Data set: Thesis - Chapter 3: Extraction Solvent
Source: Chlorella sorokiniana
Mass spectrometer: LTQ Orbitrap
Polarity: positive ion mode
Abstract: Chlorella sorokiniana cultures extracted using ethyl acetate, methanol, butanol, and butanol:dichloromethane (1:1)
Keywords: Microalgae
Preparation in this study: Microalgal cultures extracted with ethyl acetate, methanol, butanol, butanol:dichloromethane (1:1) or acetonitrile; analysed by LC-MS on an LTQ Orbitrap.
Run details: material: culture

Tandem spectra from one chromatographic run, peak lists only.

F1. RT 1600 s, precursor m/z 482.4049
mass I
472.502 8
455.515 6
448.739 8
344.739 7
329.686 7
306.122 5
284.070 19
283.175 100
205.224 10
205.150 8
205.138 40
205.127 11
205.053 10
201.820 12
179.015 6
175.904 6
148.830 6
125.872 5

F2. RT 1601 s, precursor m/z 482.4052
mass I
409.836 5
400.455 5
378.817 5
373.316 7
329.717 6
295.867 5
284.070 19
283.175 100
244.201 5
234.993 6
205.135 29
205.126 17
205.105 8
201.821 7
173.114 5
150.880 5
128.831 5
125.930 5

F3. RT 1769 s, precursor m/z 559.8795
mass I
559.879 100
537.594 9
479.951 12
478.964 7
477.956 10
448.923 6
429.401 7
412.127 7
374.856 7
329.729 7
324.013 11
284.070 18
256.150 7
205.218 9
205.134 43
205.113 8
205.048 8
201.815 13

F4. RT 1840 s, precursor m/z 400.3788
mass I
397.343 4
329.696 7
311.294 100
286.344 5
284.069 16
266.218 6
242.246 5
205.154 7
205.144 5
205.134 27
205.111 5
205.049 5
201.820 8
184.812 5
158.814 5
107.025 5

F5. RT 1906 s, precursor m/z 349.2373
mass I
328.719 5
284.069 17
258.759 5
205.225 6
205.139 37
205.130 10
205.121 6
205.054 6
201.821 8
160.886 5
149.023 100
106.986 4
104.092 5
102.874 6
88.100 5

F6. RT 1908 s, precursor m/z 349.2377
mass I
304.906 4
303.269 4
301.781 4
285.858 4
284.070 17
206.948 4
205.136 24
205.127 10
205.052 5
201.821 7
149.024 100
108.050 5

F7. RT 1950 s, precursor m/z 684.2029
mass I
646.240 17
528.974 7
495.403 7
472.465 8
470.041 7
448.775 9
447.349 14
431.794 7
429.340 7
429.088 100
359.028 45
355.070 18
329.713 9
284.069 24
258.754 7
205.224 8
205.138 44
205.053 12

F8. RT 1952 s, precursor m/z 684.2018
mass I
661.271 8
646.231 12
448.774 8
447.349 12
429.341 13
429.089 100
359.028 55
355.071 16
329.709 8
296.122 7
284.069 28
205.237 8
205.223 7
205.148 20
205.139 34
205.130 13
201.820 13
189.084 7

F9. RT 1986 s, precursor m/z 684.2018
mass I
646.287 9
472.469 5
455.356 11
447.352 13
446.351 6
429.340 15
429.089 100
428.338 8
359.029 40
355.070 22
341.017 6
329.737 7
324.989 7
284.070 14
205.148 5
205.138 27
205.128 9
201.819 8

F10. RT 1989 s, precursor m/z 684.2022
mass I
646.287 7
553.455 5
480.443 6
455.358 8
454.354 7
447.352 10
446.347 10
429.341 16
429.088 100
428.826 6
428.334 9
359.028 43
355.069 20
341.015 8
284.069 16
205.225 6
205.139 31
205.054 8

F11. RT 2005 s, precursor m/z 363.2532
mass I
346.373 6
314.931 7
302.365 6
284.070 18
262.242 6
227.047 5
211.972 5
205.229 6
205.143 31
205.133 17
205.057 8
201.824 8
185.169 5
153.871 6
152.109 5
150.817 5
149.023 100
109.887 5

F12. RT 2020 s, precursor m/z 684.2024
mass I
646.256 7
612.281 6
567.178 6
472.450 7
472.365 6
455.355 13
448.783 6
447.351 21
446.347 12
429.340 16
429.088 100
428.336 10
359.028 36
355.070 17
329.725 8
284.070 20
205.143 27
205.133 15

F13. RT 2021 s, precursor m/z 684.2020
mass I
646.273 13
537.536 9
473.367 10
472.445 8
472.362 9
455.358 21
447.352 24
446.348 13
436.317 8
429.339 17
429.089 100
428.336 15
359.028 42
355.071 19
284.070 22
205.143 35
205.133 16
201.822 14

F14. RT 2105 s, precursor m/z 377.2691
mass I
360.300 4
335.025 5
333.382 4
284.070 14
205.225 5
205.158 5
205.140 25
205.119 6
205.056 5
149.024 100

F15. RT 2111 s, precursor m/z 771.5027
mass I
771.502 52
758.311 5
646.242 6
617.109 6
543.293 34
498.436 5
469.277 100
338.700 5
329.716 6
284.070 11
279.159 7
249.902 6
205.223 5
205.159 6
205.138 24
205.120 6
205.053 5
201.827 7

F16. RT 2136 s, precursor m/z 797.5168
mass I
797.517 77
682.119 4
646.204 7
543.293 34
535.247 5
525.477 9
524.473 6
523.466 7
519.148 5
495.293 100
366.944 5
335.037 6
284.070 16
205.216 5
205.132 27
205.122 6
205.113 5
205.047 6

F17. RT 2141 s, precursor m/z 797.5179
mass I
797.516 88
789.277 4
646.199 6
551.492 5
543.293 36
525.479 11
524.475 5
523.460 5
522.458 4
495.293 100
472.473 5
448.752 4
284.070 11
205.222 4
205.136 20
205.121 4

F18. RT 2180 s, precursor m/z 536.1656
mass I
503.107 94
415.838 5
415.037 13
403.858 5
335.028 5
329.748 5
299.062 100
284.070 18
283.973 7
281.052 10
274.254 7
249.887 5
221.802 6
205.228 6
205.164 7
205.142 32
205.120 9
205.058 8

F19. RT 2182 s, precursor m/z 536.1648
mass I
515.302 6
503.107 100
474.186 5
472.476 7
448.815 6
385.654 5
373.314 7
333.877 5
329.739 7
326.762 5
299.062 99
284.069 17
281.050 14
232.013 5
205.152 5
205.135 29
201.835 6
186.022 5

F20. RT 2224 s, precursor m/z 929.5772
mass I
897.587 4
842.899 5
807.335 6
781.496 5
738.147 6
737.978 4
676.401 4
652.284 100
651.281 57
646.306 8
592.263 20
591.259 9
514.258 4
472.411 8
434.766 5
418.467 7
389.469 4
284.069 15

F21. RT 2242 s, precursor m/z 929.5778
mass I
841.439 6
807.343 7
715.638 5
652.284 100
651.280 56
646.295 7
592.264 9
591.261 6
448.819 5
418.482 5
284.070 14
249.881 4

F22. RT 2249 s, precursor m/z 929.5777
mass I
857.552 5
839.944 6
807.340 6
800.109 5
783.189 5
721.790 5
715.691 5
707.559 5
652.284 100
651.281 67
646.297 8
592.266 17
591.260 10
537.567 5
472.473 5
335.049 6
329.744 5
284.070 15

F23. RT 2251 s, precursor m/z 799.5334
mass I
799.534 89
713.840 6
700.937 6
646.280 13
591.146 6
543.294 41
502.112 6
497.309 100
472.422 9
418.477 9
389.237 8
378.962 6
365.784 6
339.037 6
284.071 22
283.195 7
274.244 7
249.160 7

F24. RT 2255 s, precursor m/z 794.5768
mass I
754.371 6
646.279 15
599.504 6
550.492 8
549.488 45
537.576 9
524.478 6
523.472 100
521.457 46
472.476 10
448.806 7
389.474 9
389.110 6
339.986 6
284.070 19
249.902 9
205.231 7
205.145 42

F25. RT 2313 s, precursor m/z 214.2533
mass I
214.253 100
205.229 6
205.143 46
205.134 8
205.058 6
203.164 6
201.842 10
190.147 5
189.114 5
170.206 5
138.170 6
137.823 5
106.862 6
97.945 5
81.958 5
80.948 6
71.017 7
51.014 6

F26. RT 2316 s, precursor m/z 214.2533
mass I
214.253 100
205.227 10
205.142 48
205.056 11
201.840 11
140.835 7
133.984 6
109.976 7
70.941 6
64.004 6

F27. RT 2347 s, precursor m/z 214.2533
mass I
214.253 100
205.229 10
205.154 11
205.145 53
203.116 6
201.838 12
200.065 6
191.070 7
178.936 7
174.925 9
158.840 6
125.858 7
105.137 7
98.940 7
93.043 6
72.978 6
66.053 6
50.915 7

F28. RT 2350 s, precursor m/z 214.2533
mass I
214.253 100
205.230 10
205.145 41
205.127 9
201.841 10
126.980 5
121.906 6
115.917 5
75.873 6
62.984 5
55.920 6

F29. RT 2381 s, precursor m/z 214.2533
mass I
214.253 100
205.162 5
205.141 35
205.132 14
205.124 7
188.241 4
181.122 5
143.820 5
111.012 6
61.998 4
